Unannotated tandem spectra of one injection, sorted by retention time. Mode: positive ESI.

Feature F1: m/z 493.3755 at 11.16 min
102.0928 68
381.2947 6
392.2504 100
393.2488 5
394.2405 6
433.3060 9
435.3100 6
451.2039 7
475.3788 15
476.3875 10

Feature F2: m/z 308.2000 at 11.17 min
102.0916 2
140.1435 3
207.1130 32
224.1396 19
225.1241 1
270.7233 1
290.1888 2
291.1710 2
308.1975 100

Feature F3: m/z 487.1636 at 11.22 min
340.2389 19
368.1424 14
375.2487 22
427.1794 31
429.3145 21
452.3157 14
469.3187 100
470.3098 60
478.1458 69
478.9737 18

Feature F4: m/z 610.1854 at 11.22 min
149.0450 15
221.0845 23
239.0950 17
281.0513 12
285.0099 27
299.0620 23
355.0703 100
400.9852 10
415.0369 10
418.9958 9

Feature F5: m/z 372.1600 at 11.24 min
105.0337 100
106.0371 16
124.1090 8
191.0845 9
192.0903 11
205.1013 36
233.0985 9
234.0996 11
269.1724 6
356.0709 10

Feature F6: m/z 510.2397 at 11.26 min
331.1310 41
369.1833 9
377.0919 17
387.1938 73
409.1182 19
433.1545 100
465.1808 86

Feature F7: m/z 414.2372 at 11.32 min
267.1865 7
327.1199 9
339.2700 7
353.3461 25
354.3084 10
369.3140 10
379.3098 20
395.3233 18
396.3096 63
397.3380 100

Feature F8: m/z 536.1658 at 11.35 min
149.0452 46
167.0557 17
221.0847 9
223.0639 10
239.0955 7
281.0516 50
299.0623 100
344.9769 20
359.0290 16
415.0371 45

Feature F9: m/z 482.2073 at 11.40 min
393.3399 27
394.2928 30
395.3468 16
422.2501 11
423.3128 8
424.3031 14
447.1927 9
463.5533 18
464.3337 47
465.2920 100

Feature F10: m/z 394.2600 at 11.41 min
207.1131 3
208.1165 5
209.1199 3
225.1437 2
308.1976 16
309.2006 49
310.2034 100
374.2437 3
376.2505 57
394.2610 23

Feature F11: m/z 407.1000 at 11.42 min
165.0314 3
177.0316 4
239.0471 5
304.1662 19
305.1688 7
306.1819 5
322.1765 13
323.1798 6
351.0399 41
407.1024 100

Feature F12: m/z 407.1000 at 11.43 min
304.1585 100
305.1524 56
306.1716 11
322.1902 8
344.1237 19
347.2025 11
351.0595 56
388.3142 13
389.2812 52
390.3033 16

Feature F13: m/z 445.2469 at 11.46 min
263.1174 3
290.1891 3
341.1397 3
357.3896 4
371.3019 4
385.3488 3
402.7314 3
409.4216 3
427.3777 20
429.1492 100

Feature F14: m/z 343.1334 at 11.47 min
105.0032 44
221.0812 21
223.0525 100
223.8143 2
249.0537 2
325.1795 3

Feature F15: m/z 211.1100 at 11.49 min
91.0773 31
105.0727 49
109.1220 4
123.1316 4
132.9948 41
151.0497 4
155.1880 4
165.1779 18
175.1858 5
193.0920 100

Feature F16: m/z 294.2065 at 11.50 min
93.8769 47
108.1241 48
151.1101 55
166.1845 49
167.9666 56
254.2684 75
275.8924 54
276.1840 95
276.2307 100
277.2155 82

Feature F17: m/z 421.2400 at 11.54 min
319.2077 100
320.2657 4
337.1789 16
375.2868 7
376.3052 38
403.2464 4
404.2504 2

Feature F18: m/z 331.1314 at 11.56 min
83.1039 6
175.0164 46
181.0838 6
209.1209 7
227.0979 8
231.0512 30
253.0556 5
271.3253 4
275.0930 100
313.2120 22

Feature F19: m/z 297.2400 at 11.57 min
99.0824 40
123.1112 7
140.1317 31
155.1456 20
165.1471 4
224.2130 6
233.2934 7
251.2106 6
261.2753 12
279.2436 100

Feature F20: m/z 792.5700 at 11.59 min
605.6718 16
606.7838 27
607.6649 100
608.7858 3
705.8770 3
732.4290 3
774.4543 5
792.5797 8

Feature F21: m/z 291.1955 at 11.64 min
149.0275 9
190.1102 13
207.2217 22
231.1623 8
233.1802 13
235.1541 10
245.1668 9
249.1778 8
273.2224 100
274.1830 17

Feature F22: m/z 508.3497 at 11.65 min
116.1072 100
116.1438 28
117.1461 20
135.0226 21
175.9486 38
219.1550 19
242.9327 25
393.2585 50
489.9575 30
490.9460 74

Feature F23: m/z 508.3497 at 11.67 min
392.3248 29
393.3059 100
421.4245 51
423.2423 21
448.4724 33
450.3869 32
453.1468 14
473.1671 16
490.3345 99
491.3951 46

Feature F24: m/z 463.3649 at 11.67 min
94.1177 7
102.1278 25
106.8935 9
275.0092 25
351.0401 26
371.0663 7
376.2605 100
404.9337 7
407.1024 75
418.2333 7

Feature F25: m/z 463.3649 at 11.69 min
359.1435 7
376.2680 81
403.2484 9
405.2292 15
407.1520 100
420.1508 7
427.3818 11
428.3178 7
445.3065 69
446.1690 92

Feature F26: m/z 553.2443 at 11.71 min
144.1278 8
392.2373 59
393.3571 8
423.3327 8
493.3533 45
494.2878 9
495.2458 100
509.3358 7
535.3146 60
536.3221 19

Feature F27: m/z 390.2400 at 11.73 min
223.0830 4
306.1431 100
307.1153 19
334.0882 4
362.2032 6
372.2565 8
373.1513 4

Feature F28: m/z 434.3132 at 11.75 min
320.8657 8
321.9164 7
322.9301 26
350.2632 100
371.2615 7
376.2531 15
389.3361 8
398.2912 13
416.3423 54
417.2847 30

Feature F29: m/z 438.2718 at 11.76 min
123.1168 7
149.0599 8
308.1980 7
309.2007 27
310.2029 46
313.1202 26
375.2474 7
376.2508 38
393.2579 15
394.2609 100

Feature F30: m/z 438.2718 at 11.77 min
325.0119 3
351.3550 2
379.2622 4
393.2566 17
394.2559 84
395.1823 4
403.2581 4
407.2899 3
421.3047 28
422.2704 100

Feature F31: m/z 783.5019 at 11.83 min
374.3729 23
392.2246 100
685.5836 26
695.7904 22
699.2158 19
707.3540 19
710.4180 21
723.5146 26
765.4670 61
766.4880 25

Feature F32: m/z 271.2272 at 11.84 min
111.0005 5
113.0984 5
207.2161 5
211.2253 9
225.2625 18
227.2289 5
229.1852 7
235.2784 16
243.2914 11
253.2143 100

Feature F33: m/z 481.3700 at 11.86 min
392.2912 17
393.2920 60
394.2792 100
421.2974 7
422.3864 5
423.3156 13
435.4145 4
445.3751 5
463.2909 24
464.1454 6

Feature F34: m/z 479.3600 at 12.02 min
101.1246 6
266.1656 6
308.1979 51
359.2129 6
374.2433 38
391.1818 6
392.2545 100
409.7129 7
433.1520 7

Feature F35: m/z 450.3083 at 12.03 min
96.8596 6
165.8696 7
283.7484 6
308.1977 51
350.1866 7
351.2643 6
366.0375 6
374.2437 31
392.2539 100
403.0237 6

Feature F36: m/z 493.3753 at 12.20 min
102.1179 82
392.3625 100
417.3972 24
419.2422 21
433.3060 24
435.2517 35
451.2747 22
457.4344 24
475.2402 95
476.2330 38

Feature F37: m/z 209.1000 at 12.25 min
115.0384 13
131.0610 12
135.1426 9
149.1429 20
153.0970 25
163.0921 23
165.1503 9
167.1232 20
181.0587 20
191.0738 100

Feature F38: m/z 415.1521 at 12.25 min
119.0858 100
142.0392 19
143.0468 26
247.0733 78
261.0886 16
279.0992 24
305.1288 37
341.1057 16
344.9778 24
379.2028 25

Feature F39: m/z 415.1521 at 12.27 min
142.0335 8
143.0015 8
156.0948 14
247.1047 13
261.1274 15
279.1420 100
293.1361 9
295.1634 5
379.3212 7
397.2876 18

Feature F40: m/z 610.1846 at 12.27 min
149.0451 15
221.0846 22
239.0953 18
281.0516 11
285.0101 26
299.0622 21
355.0706 100
400.9855 9
415.0374 9
418.9963 8

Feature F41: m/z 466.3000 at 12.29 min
235.1192 11
236.1266 8
253.1293 6
291.1945 100
319.1766 5
320.1840 5
332.1354 4
337.1871 16
375.2520 34

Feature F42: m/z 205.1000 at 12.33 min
109.0630 22
121.1646 7
135.0229 100
144.9608 25
149.1131 86
163.1129 62
187.1549 74
188.0687 11
200.1441 8
203.1705 8

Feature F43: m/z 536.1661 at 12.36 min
149.0451 47
167.0557 17
221.0845 9
223.0639 9
281.0516 45
299.0622 100
341.0181 7
344.9768 19
359.0289 15
415.0370 41

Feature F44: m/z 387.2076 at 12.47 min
105.0337 7
105.0700 6
175.0160 10
229.0994 2
231.0778 7
275.0688 8
278.1410 2
331.1308 100

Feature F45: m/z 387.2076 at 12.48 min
255.2331 4
267.2641 4
327.3751 2
329.2384 2
331.1607 100
332.1452 3
341.0481 3
351.3429 3
369.2240 19
370.2564 4

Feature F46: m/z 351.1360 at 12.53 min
138.1446 9
185.0679 6
251.1714 7
273.2319 6
291.2438 11
293.1852 19
305.1548 21
309.1457 9
315.3475 12
333.1796 100

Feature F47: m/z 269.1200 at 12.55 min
123.0666 5
137.1567 4
209.1742 8
213.1217 7
223.1617 9
227.1438 4
233.1983 20
237.1061 4
251.1825 100
252.1429 8

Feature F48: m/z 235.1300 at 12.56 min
113.0872 21
118.1162 6
135.0510 55
163.2003 6
175.1656 16
181.1356 11
182.1827 7
198.1745 21
199.2034 21
217.1432 100

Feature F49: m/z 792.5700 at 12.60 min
605.6431 17
606.6636 16
607.6688 100
608.4343 2
749.6639 2
774.5631 4
775.6451 4

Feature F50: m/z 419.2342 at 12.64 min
127.0917 15
221.1892 23
275.3429 14
297.1972 54
335.1900 25
363.3286 18
373.3168 15
375.3454 15
401.2897 100
402.4258 30

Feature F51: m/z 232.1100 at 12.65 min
135.0808 1
175.1121 1
176.1152 1
189.1277 1
232.1123 100

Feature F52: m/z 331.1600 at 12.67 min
105.0337 8
117.0701 7
131.0493 5
149.0599 11
175.0157 5
209.0964 40
210.0998 100
211.1028 95
257.1178 6
313.1807 4

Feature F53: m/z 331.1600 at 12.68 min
209.0696 40
210.0674 95
211.0689 100
211.8112 3
253.0540 3
271.0995 10
296.1683 3
303.2833 3
313.1597 26
314.1825 11

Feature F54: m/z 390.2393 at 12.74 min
223.1092 4
306.2153 100
307.1859 19
362.3019 6
372.3152 4

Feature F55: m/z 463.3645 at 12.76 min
105.0336 25
123.0800 14
230.0941 14
275.0066 15
351.0349 14
375.2864 36
376.2603 100
407.1020 51
446.3352 14
451.3444 12

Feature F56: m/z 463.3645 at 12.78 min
375.3527 14
376.3655 41
403.1443 19
405.3409 19
407.0423 32
417.3239 10
428.1976 9
445.3096 76
446.1812 100
455.0823 35

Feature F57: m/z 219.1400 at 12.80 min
89.0455 14
135.1223 20
145.1043 100
149.1542 70
159.1095 23
173.0452 15
177.1739 17
178.0372 14
191.1796 19
201.2074 68

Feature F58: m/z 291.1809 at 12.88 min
149.1278 3
169.0740 17
179.0911 16
193.1631 4
231.1789 5
233.2733 5
235.0654 100
263.2906 4
273.1890 39
274.1241 14

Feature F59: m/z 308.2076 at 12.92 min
207.1896 47
208.1443 11
224.2185 14
230.1022 12
250.0293 21
270.9341 13
272.1565 33
290.2035 100
291.2218 54
299.2841 23

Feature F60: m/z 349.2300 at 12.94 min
149.0534 16
229.1101 14
233.0444 9
247.1710 11
251.1643 8
289.1393 11
291.2101 15
303.1335 9
331.1884 100
332.1929 21

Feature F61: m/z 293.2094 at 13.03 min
133.0651 23
161.0963 20
161.1321 15
179.1431 36
196.1702 17
203.1076 42
221.1174 100
253.0983 33
276.2329 58
277.2164 55

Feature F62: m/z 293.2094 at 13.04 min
154.1543 4
175.2264 8
207.2011 6
221.1788 45
233.2493 4
253.0732 5
259.3258 11
276.2287 76
277.2454 100
280.1438 3

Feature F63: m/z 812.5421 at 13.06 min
207.9704 88
454.3466 7
605.6066 97
606.8359 3
627.6130 76
645.6492 4
714.7531 47
725.5581 100
794.5323 3
812.5453 7

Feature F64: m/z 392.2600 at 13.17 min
207.1130 9
224.1399 4
290.1836 4
306.1825 2
307.1852 8
308.1979 100
374.2442 38

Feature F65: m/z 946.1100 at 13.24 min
141.0700 10
169.0647 2
185.0599 15
197.0712 19
233.0269 100

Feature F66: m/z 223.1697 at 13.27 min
105.0578 20
129.1045 22
145.0857 28
153.1299 23
163.1968 10
165.1244 18
167.0703 12
177.0872 24
205.1676 100
206.9692 27

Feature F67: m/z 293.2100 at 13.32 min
95.0858 1
105.0338 2
109.1014 2
123.0803 2
123.1168 2
149.0599 1
233.1539 7
275.2010 3
275.2358 1
293.2091 100

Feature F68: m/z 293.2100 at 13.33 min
109.1401 11
181.0565 7
209.0880 12
219.1920 10
233.2215 43
235.2500 10
247.1765 13
251.2900 7
257.2089 26
275.1808 100

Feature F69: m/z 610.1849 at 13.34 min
149.0451 16
221.0845 23
239.0951 17
281.0515 12
285.0100 26
299.0621 22
355.0705 100
400.9852 10
415.0371 11
418.9954 8

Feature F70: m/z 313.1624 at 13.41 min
113.0531 6
149.1306 4
193.1667 7
213.2003 25
217.2362 4
235.1723 4
253.2647 4
257.1415 100
271.3045 5
295.2918 27

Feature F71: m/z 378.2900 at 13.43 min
193.0713 15
248.2361 15
266.1504 17
295.3432 14
318.1974 13
343.3105 31
350.2484 15
360.2739 100
361.2968 99
362.0721 15

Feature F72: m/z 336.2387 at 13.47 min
201.0576 6
231.1075 8
235.2094 11
276.1530 10
278.1140 12
290.2086 11
291.1011 63
294.1720 12
318.1669 100
319.1874 51

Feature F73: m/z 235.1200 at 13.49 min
97.0872 39
137.1095 7
150.9716 24
161.0913 9
165.0824 84
179.1344 46
189.2164 11
193.1846 22
217.1839 100
217.8192 12

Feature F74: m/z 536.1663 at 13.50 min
149.0451 46
167.0557 18
221.0846 10
223.0637 10
281.0516 49
299.0622 100
341.0182 7
344.9768 20
359.0291 15
415.0370 45

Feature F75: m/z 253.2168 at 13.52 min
95.0858 76
109.1014 73
123.1170 52
133.0649 33
137.1327 28
141.1276 28
207.2111 56
217.1953 60
235.2060 62
253.2148 100

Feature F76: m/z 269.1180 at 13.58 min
123.1320 4
137.1671 4
195.1425 3
209.2130 6
211.1668 3
223.1967 7
237.1637 4
241.1697 5
251.1885 100
252.0197 5

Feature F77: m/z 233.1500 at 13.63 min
111.1021 12
135.1248 32
149.0964 21
163.1507 28
173.1234 21
175.1690 11
177.1080 34
191.1550 13
205.1594 17
215.1008 100

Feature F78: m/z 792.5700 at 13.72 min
605.7327 13
606.6204 19
607.6097 100
774.3083 4
775.5758 6

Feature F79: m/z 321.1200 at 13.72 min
109.1013 2
218.0565 2
219.0500 55
245.0477 2
246.0357 3
246.0527 4
247.0451 100
289.0920 21
321.1189 14

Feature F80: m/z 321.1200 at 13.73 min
195.1539 3
247.0522 8
263.3067 3
285.3010 2
288.2815 6
289.1110 100
289.9897 2
302.3514 2
303.2100 11

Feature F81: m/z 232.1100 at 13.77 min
108.9855 25
148.0152 27
162.1324 67
172.0089 27
175.1305 70
176.2112 24
190.1317 44
204.0299 30
215.1191 100
217.2135 40

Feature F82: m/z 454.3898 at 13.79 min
383.3422 12
401.3496 37
418.3796 26
436.3948 100
437.2424 4

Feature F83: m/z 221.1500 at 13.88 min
117.0815 27
143.0441 34
149.1101 54
151.1104 40
161.1411 17
165.0795 62
177.1209 29
179.1750 21
193.0598 27
203.1569 100

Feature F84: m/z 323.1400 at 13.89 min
91.0545 6
105.0338 7
167.0494 4
217.0651 8
217.1018 9
219.0807 6
245.0968 28
295.1126 51
305.1331 15
323.1440 100

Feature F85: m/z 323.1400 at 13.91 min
167.0177 11
217.1349 8
219.1344 15
245.0828 73
265.1454 10
277.2164 7
287.2010 10
291.2547 11
295.1012 85
305.1492 100

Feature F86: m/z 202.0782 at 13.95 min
142.0697 47
143.0250 10
156.1469 6
159.1566 5
160.1474 3
161.0082 13
166.0550 2
174.1009 2
184.2148 100
185.1520 30

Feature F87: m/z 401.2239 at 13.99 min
247.1709 10
275.1757 23
279.0937 18
289.2512 12
341.2633 10
355.2446 12
365.3380 36
369.2030 9
383.2993 100
384.2682 12

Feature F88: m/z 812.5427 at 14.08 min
207.9748 71
454.3517 8
605.6344 94
606.3189 3
627.6446 61
645.7351 7
714.6470 48
725.6124 100
754.4829 3
794.3262 6

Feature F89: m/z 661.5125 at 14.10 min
474.4473 15
522.4196 100
549.4688 6
587.4811 5
614.6482 2
643.5297 70
644.3871 5

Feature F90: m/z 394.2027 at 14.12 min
105.0588 10
308.2770 4
309.1921 4
310.2095 7
334.0541 7
335.3445 4
358.3124 4
375.3049 4
376.2220 74
377.3210 100

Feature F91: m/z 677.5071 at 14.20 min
426.3068 7
474.4025 20
538.4066 100
539.3553 7
565.3802 56
572.5769 23
630.6213 15
643.4362 18
645.5269 16
659.3907 6

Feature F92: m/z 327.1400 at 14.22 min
105.0281 98
183.1160 12
205.0837 47
207.2024 31
221.2180 13
231.1344 12
249.2571 24
251.0310 14
285.1749 12
309.1990 100

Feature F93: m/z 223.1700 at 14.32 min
105.0091 100
107.0824 11
129.0220 14
139.1003 9
145.1368 20
165.1974 7
177.0472 33
195.1253 8
205.1168 99
207.1390 16

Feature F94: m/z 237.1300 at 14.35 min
105.0032 14
143.0235 3
159.1089 4
163.1817 3
179.0937 6
191.0953 7
193.1252 5
195.0156 38
209.1508 6
219.0957 100

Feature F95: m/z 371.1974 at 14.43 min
241.2035 12
249.1951 15
253.2016 15
259.2153 38
268.2749 22
315.2668 60
325.2812 15
327.2346 10
353.2347 100
355.1852 87

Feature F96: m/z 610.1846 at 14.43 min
149.0452 15
221.0847 23
239.0954 17
281.0514 12
285.0101 27
299.0622 23
355.0706 100
400.9854 10
415.0370 11
418.9962 8

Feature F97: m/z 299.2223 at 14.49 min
111.0687 54
129.0601 40
135.0244 54
169.0911 100
187.1001 53
215.1461 44
221.2050 16
243.2669 16
271.2723 69
281.1595 57

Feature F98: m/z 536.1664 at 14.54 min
149.0451 45
167.0557 17
221.0848 9
223.0639 8
239.0953 6
281.0516 49
299.0623 100
344.9770 19
359.0292 15
415.0372 41

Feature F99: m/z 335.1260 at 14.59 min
191.2435 8
195.1400 9
231.1952 7
261.3166 6
277.2023 8
289.2883 8
299.2666 11
307.3023 12
317.1854 100
318.0765 9

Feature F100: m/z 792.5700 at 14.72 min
605.6320 12
606.6547 24
607.6313 100
608.3641 4
729.4025 2
749.5067 2
757.6083 2
774.4752 6
775.6389 2

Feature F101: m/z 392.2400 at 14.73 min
113.9566 2
198.0914 2
306.1820 14
307.1850 41
308.1868 90
374.2443 4
392.2451 100

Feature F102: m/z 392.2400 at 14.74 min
170.1075 2
289.1973 6
290.1712 18
306.1736 9
307.2038 34
308.1958 60
309.1725 8
364.2848 3
374.2743 100
375.1224 4

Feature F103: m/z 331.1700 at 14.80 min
117.0226 23
210.1631 11
211.0844 56
253.0841 13
285.3028 11
295.1674 77
303.3017 11
313.1686 100
314.1929 11
331.1740 23

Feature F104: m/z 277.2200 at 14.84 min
135.0668 12
155.1131 9
165.1332 13
189.1429 9
193.2097 10
203.1978 22
207.2124 10
221.1045 25
249.2613 9
259.1596 100

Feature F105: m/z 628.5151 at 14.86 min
140.1471 4
474.4875 5
489.3997 25
490.3512 2
515.5162 7
516.3992 100
517.4191 3
610.3403 4
611.4761 3
628.5204 15

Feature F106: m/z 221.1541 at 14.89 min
81.1102 14
121.0871 3
133.0438 2
143.1101 4
151.1723 15
165.0796 25
175.1542 9
179.1634 10
193.0941 2
203.1729 100

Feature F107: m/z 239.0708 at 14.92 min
105.0244 13
119.0765 23
133.0567 16
161.1496 8
179.1844 9
181.1140 9
193.1293 15
203.1584 12
211.1028 8
221.1081 100

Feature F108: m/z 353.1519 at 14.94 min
231.0725 8
233.2130 7
279.2198 8
293.1750 11
295.2473 6
307.1868 10
317.2209 8
335.2632 70
336.2464 8
353.1493 100

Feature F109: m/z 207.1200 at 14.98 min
91.0009 21
129.0470 100
137.0942 3
147.1727 2
161.1566 3
163.1346 4
165.1358 4
189.1290 16
189.9683 4
201.2533 3

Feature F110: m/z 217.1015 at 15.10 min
133.0667 17
155.1374 32
157.1013 72
158.0247 33
159.1370 13
161.1019 32
175.1556 40
176.0197 35
189.1419 51
199.0672 100

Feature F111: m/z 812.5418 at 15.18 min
207.9554 88
454.2915 9
530.3947 5
605.6074 94
627.6845 68
645.7249 5
714.6337 38
725.6016 100
794.4977 4
795.4436 5

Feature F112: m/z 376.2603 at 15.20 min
292.2604 15
293.3067 30
302.2137 22
316.2545 17
320.1907 13
330.2995 19
340.3546 10
341.2921 32
358.2053 100
359.2599 94

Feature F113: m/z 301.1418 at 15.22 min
149.1330 42
187.1920 43
215.1951 17
217.2036 26
241.2870 17
245.3016 18
257.2840 17
273.3280 31
283.3220 100
291.7210 19

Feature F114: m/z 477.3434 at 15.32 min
389.4034 3
390.2710 100
391.1477 3
393.2638 3
417.3489 6
419.3237 4
431.3889 2
441.1906 2
459.3878 21
460.2875 13

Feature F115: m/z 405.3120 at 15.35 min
155.0365 4
169.0960 24
170.1256 100
279.1859 3
347.3659 2
348.3062 6
349.3029 3
369.3297 3
387.2639 22
388.2750 5

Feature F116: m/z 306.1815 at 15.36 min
123.1548 13
138.1301 7
183.1747 9
184.2293 8
222.1831 60
223.1102 100
250.2339 18
287.3554 9
288.2489 37
289.1640 38

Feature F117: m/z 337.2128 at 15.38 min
123.0825 7
209.2141 5
233.1916 5
259.1513 14
263.2568 5
281.2435 9
291.3511 9
301.2654 21
309.2740 9
319.2909 100

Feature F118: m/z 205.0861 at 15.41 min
109.0162 3
121.1087 3
145.0168 5
149.0123 100
159.0172 4
163.1373 9
187.1942 25
190.0361 4

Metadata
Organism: Homo sapiens
Instrument: LTQ Orbitrap Velos
Treatment: mock infection
Material: primary human airway epithelial cells
Extract: MPLEx chloroform/methanol, lipid phase
Method: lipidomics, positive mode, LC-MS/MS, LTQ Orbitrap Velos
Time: 0 h
Dataset: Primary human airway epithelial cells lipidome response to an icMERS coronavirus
